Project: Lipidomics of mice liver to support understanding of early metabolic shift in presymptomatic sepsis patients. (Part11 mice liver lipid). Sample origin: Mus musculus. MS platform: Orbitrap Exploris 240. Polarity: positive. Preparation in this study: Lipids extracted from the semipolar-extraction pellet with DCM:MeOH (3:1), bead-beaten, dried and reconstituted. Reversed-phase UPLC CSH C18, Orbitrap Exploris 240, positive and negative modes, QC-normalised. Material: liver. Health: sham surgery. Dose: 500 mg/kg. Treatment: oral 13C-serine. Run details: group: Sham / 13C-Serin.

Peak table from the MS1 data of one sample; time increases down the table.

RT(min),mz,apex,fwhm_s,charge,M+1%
6.63,842.591,2.3e5,6,-,-
6.63,659.491,2.2e5,5,-,-
6.63,232.928,1.8e5,28,-,-
6.63,484.384,1.6e5,28,-,-
6.63,512.415,1.6e5,30,-,-
6.63,760.463,1.3e5,3,-,-
6.64,752.521,8.4e5,8,1,54
6.64,762.507,4.3e5,6,-,-
6.64,781.555,3.5e5,7,-,-
6.64,214.918,3.3e5,37,-,-
6.64,391.754,2.7e5,5,-,-
6.64,410.762,1.6e5,3,-,-
6.65,834.583,5.3e5,11,-,-
6.65,331.248,3.3e5,7,-,-
6.65,502.293,1.9e5,5,-,-
6.65,220.935,1.9e5,16,-,-
6.65,660.492,1.8e5,8,-,-
6.65,372.244,1.4e5,7,-,-
6.65,738.543,1.3e5,6,-,-
6.66,768.554,1.0e6,7,1,51
6.66,371.264,9.3e5,4,2,34
6.66,835.575,3.7e5,5,-,-
6.66,766.575,3.3e5,5,-,-
6.66,820.584,2.1e5,5,-,-
6.67,780.553,9.4e5,9,-,-
6.67,858.600,4.5e5,5,1,76
6.69,714.507,1.3e6,13,-,-
6.70,990.525,6.6e5,3,-,-
6.73,706.585,1.0e6,7,-,-
6.77,1262.316,1.4e6,7,2,83
6.79,827.048,1.0e6,9,-,-
6.80,808.497,1.4e6,6,-,-
6.86,962.531,1.4e6,13,-,-
6.86,388.394,8.4e5,30,-,-
6.86,990.525,7.8e5,6,-,-
6.87,886.511,7.6e5,4,-,-
6.87,861.547,5.4e5,2,-,-
6.87,708.545,5.1e5,3,-,-
6.87,964.533,4.5e5,4,-,-
6.87,888.512,4.3e5,3,-,-
6.88,850.251,5.7e5,15,-,-
6.88,852.250,3.9e5,5,-,-
6.89,865.626,4.2e5,3,-,-
6.89,776.579,2.2e5,6,-,-
6.90,728.521,3.0e5,3,-,-
6.90,338.342,1.4e5,5,-,-
6.91,361.366,1.6e5,5,-,-
6.92,839.051,2.9e5,9,-,-
6.93,757.557,7.3e5,12,-,-
6.93,282.905,3.1e5,19,-,-
6.93,388.254,1.7e5,18,-,-
6.93,760.463,1.3e5,5,-,-
6.94,224.128,8.7e5,23,-,-
6.94,841.561,3.6e5,8,-,-
6.94,777.580,2.2e5,3,-,-
6.94,875.550,1.6e5,4,-,-
6.96,360.363,4.9e5,22,-,-
6.96,1017.544,3.3e5,7,-,-
6.97,350.254,2.0e5,14,-,-
6.98,435.770,5.8e5,7,-,-
6.98,760.628,4.1e5,7,1,38
6.98,790.538,2.5e5,7,-,-
6.98,242.121,2.4e5,18,-,-
6.98,528.411,1.7e5,18,-,-
6.99,764.522,8.8e5,7,-,-
6.99,922.556,7.0e5,7,1,76
6.99,890.638,4.4e5,7,1,62
6.99,842.061,2.8e5,10,2,76
6.99,914.530,2.7e5,9,-,-
6.99,851.559,2.7e5,7,2,122
6.99,766.529,2.3e5,5,-,-
6.99,452.395,2.1e5,11,-,-
6.99,227.449,2.0e5,10,-,-
6.99,785.581,1.9e5,6,-,-
6.99,208.400,1.9e5,7,-,-
6.99,424.363,1.9e5,14,-,-
6.99,514.395,1.3e5,17,-,-
7.00,916.537,8.8e5,9,1,56
7.00,988.546,5.7e5,7,1,39
7.00,984.527,4.7e5,7,1,70
7.00,1016.542,4.1e5,6,-,-
7.00,912.524,3.6e5,7,-,-
7.00,855.068,3.5e5,7,-,-
7.00,939.542,3.1e5,5,-,-
7.00,208.149,2.8e5,8,-,-
7.00,875.495,2.7e5,5,-,-
7.00,496.421,2.6e5,8,-,-
7.00,900.558,2.6e5,5,-,-
7.00,737.641,2.5e5,5,-,-
7.00,906.508,2.4e5,7,-,-
7.00,804.551,2.4e5,11,-,-
7.00,440.358,1.8e5,13,-,-
7.00,952.535,1.8e5,9,-,-
7.00,387.215,1.8e5,11,-,-
7.00,886.054,1.6e5,6,-,-
7.00,208.394,1.5e5,6,-,-
7.00,744.454,1.3e5,7,-,-
7.01,858.526,6.4e5,8,1,71
7.01,843.573,2.6e5,4,2,70
7.01,896.473,2.2e5,5,-,-
7.01,795.573,2.1e5,9,1,65
7.01,436.773,1.8e5,5,-,-
7.01,758.561,1.6e5,8,-,-
7.01,853.249,1.6e5,18,-,-
7.02,784.576,7.4e5,8,-,-
7.02,792.593,7.2e5,7,1,39
7.02,765.526,4.2e5,9,-,-
7.02,991.549,2.6e5,5,-,-
7.02,526.431,2.5e5,18,-,-
7.02,228.105,2.5e5,19,-,-
7.02,274.274,2.1e5,19,-,-
7.02,978.762,1.9e5,4,-,-
7.02,616.463,1.8e5,5,-,-
7.02,905.670,1.4e5,7,-,-
7.03,371.240,5.8e5,15,-,-
7.03,874.491,3.5e5,9,-,-
7.03,858.600,3.4e5,7,1,60
7.03,686.218,1.8e5,7,-,-
7.03,907.509,1.6e5,4,-,-
7.04,752.522,2.7e5,9,-,-
7.04,436.271,2.3e5,9,-,-
7.04,470.369,1.4e5,18,-,-
7.04,572.437,1.4e5,9,-,-
7.05,714.507,3.6e5,7,1,44
7.05,468.390,1.7e5,9,-,-
7.06,232.928,1.5e5,10,-,-
7.08,702.507,1.7e5,7,-,-
7.08,368.425,1.3e5,7,-,-
7.09,350.892,2.6e5,17,-,-
7.10,662.232,2.0e5,5,-,-
7.13,214.918,2.4e5,19,-,-
7.14,667.176,2.7e5,6,1,64
7.14,288.922,2.4e5,18,-,-
7.14,418.880,1.5e5,5,-,-
7.14,791.247,1.4e5,5,-,-
7.15,800.323,4.1e5,7,1,70
7.16,772.292,1.1e6,7,1,73
7.17,762.200,2.1e5,3,-,-
7.17,371.101,1.7e5,11,-,-
7.17,787.307,1.6e5,5,-,-
7.17,865.642,1.5e5,3,-,-
7.19,754.536,1.1e6,6,1,45
7.20,931.527,5.4e5,3,-,-
7.20,539.164,4.0e5,3,-,-
7.21,840.621,5.3e5,2,-,-
7.30,227.452,1.2e6,10,-,-
7.33,788.513,1.3e6,5,-,-
7.37,224.128,9.1e5,13,-,-
7.38,818.569,1.1e6,6,-,-
7.38,388.394,1.1e6,12,-,-
7.38,867.525,6.8e5,4,-,-
7.39,872.539,1.0e6,5,1,60
7.39,748.527,4.7e5,4,-,-
7.40,938.532,6.2e5,3,-,-
7.40,862.508,3.9e5,3,-,-
7.42,966.533,3.9e5,4,-,-
7.45,371.240,6.6e5,5,-,-
7.45,965.550,3.0e5,3,-,-
7.45,222.113,2.0e5,3,-,-
7.45,659.528,1.6e5,3,-,-
7.47,831.069,5.0e5,4,-,-
7.47,893.542,4.2e5,4,-,-
7.47,895.278,3.7e5,3,-,-
7.47,896.472,3.3e5,3,-,-
7.48,880.261,1.1e6,5,-,-
7.48,809.489,8.9e5,7,-,-
7.48,557.457,8.4e5,6,-,-
7.48,908.294,8.2e5,4,-,-
7.48,536.503,6.5e5,5,-,-
7.48,915.542,5.3e5,3,-,-
7.48,558.486,5.1e5,3,-,-
7.48,817.192,5.0e5,4,-,-
7.48,518.493,4.3e5,3,-,-
7.48,894.277,3.1e5,3,-,-
7.49,863.626,6.6e5,3,-,-
7.49,842.568,5.9e5,4,-,-
7.50,749.532,5.6e5,8,-,-
7.52,880.591,1.4e6,5,-,-
7.53,792.588,8.5e5,3,-,-
7.67,804.553,9.1e5,14,-,-
7.67,227.452,7.2e5,3,-,-
7.69,838.512,7.4e5,5,-,-
7.69,831.656,6.7e5,3,-,-
7.69,942.529,5.8e5,5,-,-
7.70,914.529,1.3e6,7,1,54
7.70,910.511,9.4e5,5,-,-
7.70,804.262,7.1e5,4,-,-
7.70,768.553,7.1e5,5,-,-
7.71,805.554,4.7e5,13,-,-
7.71,389.397,3.9e5,3,-,-
7.72,791.054,2.9e5,8,-,-
7.74,704.518,3.1e5,7,-,-
7.75,282.905,2.4e5,3,-,-
7.75,214.918,2.2e5,8,-,-
7.76,557.457,4.9e5,12,-,-
7.76,864.526,4.0e5,14,-,-
7.76,866.528,3.6e5,12,-,-
7.77,830.566,9.3e5,16,-,-
7.77,704.230,8.2e5,7,-,-
7.77,728.269,4.2e5,7,-,-
